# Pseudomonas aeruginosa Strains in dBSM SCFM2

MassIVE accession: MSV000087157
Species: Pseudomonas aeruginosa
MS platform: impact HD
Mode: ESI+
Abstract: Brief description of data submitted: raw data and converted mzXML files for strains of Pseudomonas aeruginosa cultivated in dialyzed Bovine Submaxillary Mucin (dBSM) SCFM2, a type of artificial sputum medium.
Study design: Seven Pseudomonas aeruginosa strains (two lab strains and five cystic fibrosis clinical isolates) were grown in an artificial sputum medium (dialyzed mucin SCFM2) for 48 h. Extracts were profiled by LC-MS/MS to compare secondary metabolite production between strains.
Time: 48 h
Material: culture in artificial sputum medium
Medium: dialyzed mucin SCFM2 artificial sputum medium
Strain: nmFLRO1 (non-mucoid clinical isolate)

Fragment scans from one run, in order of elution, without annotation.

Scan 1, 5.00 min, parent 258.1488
{(98.9745,6), (130.0675,8), (132.0447,6), (144.0448,14), (146.0612,20), (158.0590,26), (159.0693,17), (162.0638,7), (172.0769,9), (174.0565,8), (184.0755,100), (186.0574,16), (188.0710,9), (198.0921,58), (199.0947,13), (212.1063,15), (226.1247,10), (233.0573,3), (258.1487,77)}

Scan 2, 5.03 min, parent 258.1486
{(104.0528,2), (117.0540,2), (130.0667,6), (132.0455,6), (144.0444,12), (146.0616,5), (154.0680,2), (156.0794,7), (159.0676,35), (162.0573,8), (172.0743,19), (174.0539,10), (180.0910,3), (184.0759,38), (185.0823,17), (187.0567,3), (188.0709,5), (198.0908,100), (200.0705,5), (201.0756,2), (210.0733,2), (212.1072,13), (226.1223,4), (258.1490,77)}

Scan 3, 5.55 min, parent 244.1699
{(84.9587,6), (144.0010,5), (159.0692,61), (172.0748,23), (244.1714,100)}

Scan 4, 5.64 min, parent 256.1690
{(95.0877,5), (129.0746,6), (159.0677,95), (172.0759,44), (175.0629,21), (184.0753,50), (186.0929,42), (199.0978,8), (213.0718,5), (256.1695,100)}

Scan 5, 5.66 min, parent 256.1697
{(119.0933,5), (146.0598,6), (159.0679,50), (172.0757,32), (184.0753,63), (198.0913,6), (212.0738,3), (256.1711,100)}

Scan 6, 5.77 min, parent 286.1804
{(63.0009,6), (132.0821,7), (135.1106,4), (145.0440,4), (158.0616,22), (172.0766,7), (175.0621,11), (184.0767,13), (186.0552,11), (188.0707,12), (198.0919,34), (210.0867,5), (212.1062,8), (286.1812,100)}

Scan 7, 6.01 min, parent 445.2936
{(97.0676,5), (135.0051,16), (228.8990,6), (238.1732,6), (292.0397,7), (360.2661,6), (445.2914,100)}

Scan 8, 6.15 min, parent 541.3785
{(200.9491,2), (270.1850,100), (272.1999,88), (273.2050,23), (274.2103,2)}

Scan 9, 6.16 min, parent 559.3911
{(135.0118,3), (220.9395,4), (270.1847,53), (272.2005,82), (288.1955,100), (289.1991,19), (292.1662,12), (337.1565,2)}

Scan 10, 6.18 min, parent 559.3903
{(135.0022,5), (219.1631,3), (270.1870,52), (272.2006,72), (288.1957,100), (292.1670,15), (294.1861,6), (351.2071,3), (426.8541,3)}

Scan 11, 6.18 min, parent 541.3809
{(200.9502,4), (270.1850,96), (272.2006,100), (273.2050,19), (318.0869,2)}

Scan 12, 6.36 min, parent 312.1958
{(104.9909,5), (120.0419,6), (144.0453,29), (154.9450,7), (159.0689,55), (170.1017,6), (172.0743,14), (175.0634,13), (184.0756,100), (185.0814,29), (196.0755,33), (198.0933,28), (210.0903,12), (224.1090,6), (228.2020,8), (294.1873,7), (312.1976,64)}

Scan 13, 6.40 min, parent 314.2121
{(69.0723,2), (96.0790,2), (104.0059,2), (132.0456,9), (144.0453,4), (159.0681,31), (162.0560,10), (172.0756,14), (175.0613,8), (184.0756,15), (188.0726,5), (196.0783,2), (198.0933,8), (202.0862,5), (210.0891,4), (212.1033,4), (214.1237,2), (217.1073,4), (224.1088,2), (226.1237,3), (230.1188,3), (240.1325,2), (244.1284,2), (268.1713,2), (272.2049,2), (296.2012,6), (314.2112,100)}

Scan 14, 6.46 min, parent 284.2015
{(146.0606,17), (172.0745,15), (184.0769,22), (185.0823,27), (188.0720,9), (200.0707,9), (214.1353,5), (284.2014,100)}

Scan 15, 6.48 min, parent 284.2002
{(111.9986,4), (146.0590,7), (159.0685,18), (172.0742,20), (185.0829,37), (188.0724,15), (199.0997,14), (214.1235,3), (226.1261,3), (284.2017,100)}

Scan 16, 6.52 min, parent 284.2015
{(86.0590,3), (146.0618,20), (159.0672,20), (172.0748,19), (175.0615,19), (184.0750,33), (186.0534,15), (199.0990,7), (202.0843,5), (214.1237,2), (226.1207,3), (244.1700,2), (284.1999,100)}

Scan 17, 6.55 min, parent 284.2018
{(130.0689,3), (146.0598,9), (159.0687,34), (172.0733,21), (175.0616,29), (184.0758,60), (188.0730,10), (198.0907,8), (199.0990,6), (202.0870,4), (212.1102,2), (284.2009,100)}

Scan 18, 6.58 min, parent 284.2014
{(146.0601,9), (159.0672,28), (172.0770,16), (175.0630,21), (184.0750,27), (186.0553,35), (188.0701,4), (198.0907,7), (214.0864,5), (284.1995,100)}

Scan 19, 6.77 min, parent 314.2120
{(68.0475,2), (73.0303,2), (132.0438,3), (144.0432,3), (146.0592,6), (156.0787,2), (159.0665,13), (162.0570,6), (172.0761,8), (175.0617,19), (184.0762,17), (185.0827,9), (188.0685,6), (198.0921,14), (199.0979,6), (226.1245,6), (240.1373,5), (254.1519,3), (268.1701,3), (296.2024,2), (314.2110,100)}

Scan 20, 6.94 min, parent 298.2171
{(71.0846,1), (159.0686,27), (160.0753,7), (172.0766,14), (184.0762,25), (198.0934,2), (298.2164,100)}

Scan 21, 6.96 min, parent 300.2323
{(159.0680,12), (168.0819,1), (172.0749,8), (184.0751,4), (186.0896,2), (300.2317,100)}

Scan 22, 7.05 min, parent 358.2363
{(88.0746,6), (106.0890,9), (117.0696,5), (163.0778,9), (184.2081,11), (209.0816,4), (300.2306,13), (358.2362,100)}

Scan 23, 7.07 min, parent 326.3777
{(184.2075,3), (186.2219,20), (326.3791,100)}

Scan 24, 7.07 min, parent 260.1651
{(98.9743,3), (147.0669,7), (175.0633,40), (188.0684,12), (260.1658,100)}

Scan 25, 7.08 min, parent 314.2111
{(113.0593,5), (146.0608,13), (148.0477,6), (159.0809,6), (163.1515,8), (175.0625,26), (188.0707,31), (189.0758,9), (207.0302,5), (227.0911,5), (312.2001,8), (312.3695,5), (314.2125,100)}

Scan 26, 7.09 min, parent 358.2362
{(69.0329,4), (119.0881,4), (163.0694,4), (297.2876,3), (358.2360,100)}

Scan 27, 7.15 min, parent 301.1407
{(112.0848,26), (159.0683,100), (172.0752,62), (299.2162,39)}

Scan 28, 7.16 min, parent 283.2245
{(60.0835,27), (186.0524,100), (219.1346,15), (283.2227,22)}

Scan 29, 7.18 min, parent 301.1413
{(95.0477,27), (159.0668,100), (172.0752,47), (189.0779,24), (299.2321,27)}

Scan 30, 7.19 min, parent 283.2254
{(102.0911,34), (135.0352,30), (146.0614,83), (186.0520,100), (212.1077,26), (224.1153,36), (283.2232,30)}

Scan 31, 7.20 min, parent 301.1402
{(91.0558,22), (107.0855,13), (108.9245,13), (159.0693,100), (172.0753,69), (186.0548,18), (205.9856,15), (223.0427,11)}

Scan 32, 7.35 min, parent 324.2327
{(68.0121,7), (159.0681,56), (172.0739,96), (184.0766,32), (198.0909,43), (282.1453,8), (296.1991,11), (324.2311,100)}

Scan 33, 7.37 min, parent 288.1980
{(146.0600,3), (175.0624,40), (186.0561,3), (187.0560,10), (191.0900,3), (288.1953,100)}

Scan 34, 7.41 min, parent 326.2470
{(67.0528,5), (124.0089,5), (142.0770,7), (172.0796,17), (186.2199,32), (200.1042,8), (226.1252,9), (326.2504,100)}

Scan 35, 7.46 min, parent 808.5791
{(86.0957,12), (146.9823,100), (150.0135,2), (184.0734,5), (276.0561,2), (342.8897,3), (345.9879,3), (402.8855,2), (445.2732,3), (467.2585,4), (528.3135,3), (603.5363,20), (625.5190,62), (749.5087,47), (808.5862,71)}

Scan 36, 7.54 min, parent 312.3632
{(60.0791,4), (113.0976,3), (156.0762,3), (175.0622,11), (188.0719,5), (233.1326,3), (312.3635,100)}

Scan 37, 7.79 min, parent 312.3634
{(85.1010,7), (159.0719,5), (186.0572,12), (209.1088,6), (312.3632,100)}

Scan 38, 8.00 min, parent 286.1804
{(90.9745,8), (118.0696,9), (146.0627,13), (174.0545,32), (175.0633,76), (182.0677,10), (186.0561,79), (188.0707,19), (214.0855,14), (268.1661,8), (286.1815,100)}

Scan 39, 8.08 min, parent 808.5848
{(86.0951,11), (111.0798,1), (135.1200,2), (146.9821,80), (179.1784,2), (226.9538,2), (265.2547,7), (273.1451,2), (310.9270,2), (376.8679,2), (467.2608,5), (504.3355,1), (505.3558,2), (603.5355,16), (625.5203,51), (749.5082,52), (808.5846,100)}

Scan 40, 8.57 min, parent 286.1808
{(113.0590,8), (147.0700,21), (175.0618,62), (186.0554,71), (188.0691,31), (200.1084,7), (216.1028,8), (286.1817,100)}

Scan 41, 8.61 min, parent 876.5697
{(146.9826,28), (158.9624,7), (200.9523,7), (457.3218,4), (603.5327,9), (625.5119,15), (749.5087,28), (808.5820,100), (876.5666,7)}

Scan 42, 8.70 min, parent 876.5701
{(86.0960,7), (146.9812,28), (226.9549,9), (336.9298,8), (435.1455,4), (534.9435,3), (549.3779,3), (604.5357,7), (626.5319,10), (749.5091,27), (808.5838,100)}

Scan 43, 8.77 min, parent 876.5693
{(109.1020,10), (146.9820,43), (212.1065,4), (251.0874,3), (336.9260,7), (406.9398,4), (603.5309,6), (625.5201,27), (663.5443,7), (702.8202,4), (749.5095,26), (808.5835,100), (809.5862,46), (876.5812,9)}

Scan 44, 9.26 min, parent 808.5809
{(71.0743,1), (81.0720,1), (86.0963,9), (109.1016,2), (146.9823,100), (184.0737,1), (226.9579,1), (247.2496,1), (467.2538,5), (526.3318,4), (603.5380,17), (625.5201,42), (683.1965,1), (749.5133,53), (808.5857,97)}

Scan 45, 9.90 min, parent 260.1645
{(146.0590,5), (148.0721,4), (175.0627,11), (188.0701,6), (260.1651,100)}

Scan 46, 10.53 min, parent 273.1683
{(77.1001,4), (103.0131,5), (150.0696,4), (175.0644,8), (213.1175,5), (230.1411,11), (273.1680,100)}

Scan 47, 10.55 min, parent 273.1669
{(100.0762,7), (135.0023,10), (150.0689,10), (159.0680,12), (186.0896,6), (200.1123,7), (230.1419,8), (273.1674,100)}

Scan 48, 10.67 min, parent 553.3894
{(263.1977,8), (298.3457,2), (312.1718,2), (313.1791,100), (315.1762,7), (550.6256,8), (551.6284,81), (553.3871,49)}

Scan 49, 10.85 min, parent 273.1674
{(70.0630,6), (148.0882,6), (175.0604,8), (190.0937,5), (230.1418,15), (256.2560,7), (273.1663,100)}

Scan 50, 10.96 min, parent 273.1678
{(100.0811,7), (172.0761,4), (230.1405,5), (273.1679,100)}

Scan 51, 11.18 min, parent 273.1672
{(88.0761,12), (149.0690,11), (175.0614,17), (190.1177,6), (230.1426,11), (273.1667,100)}
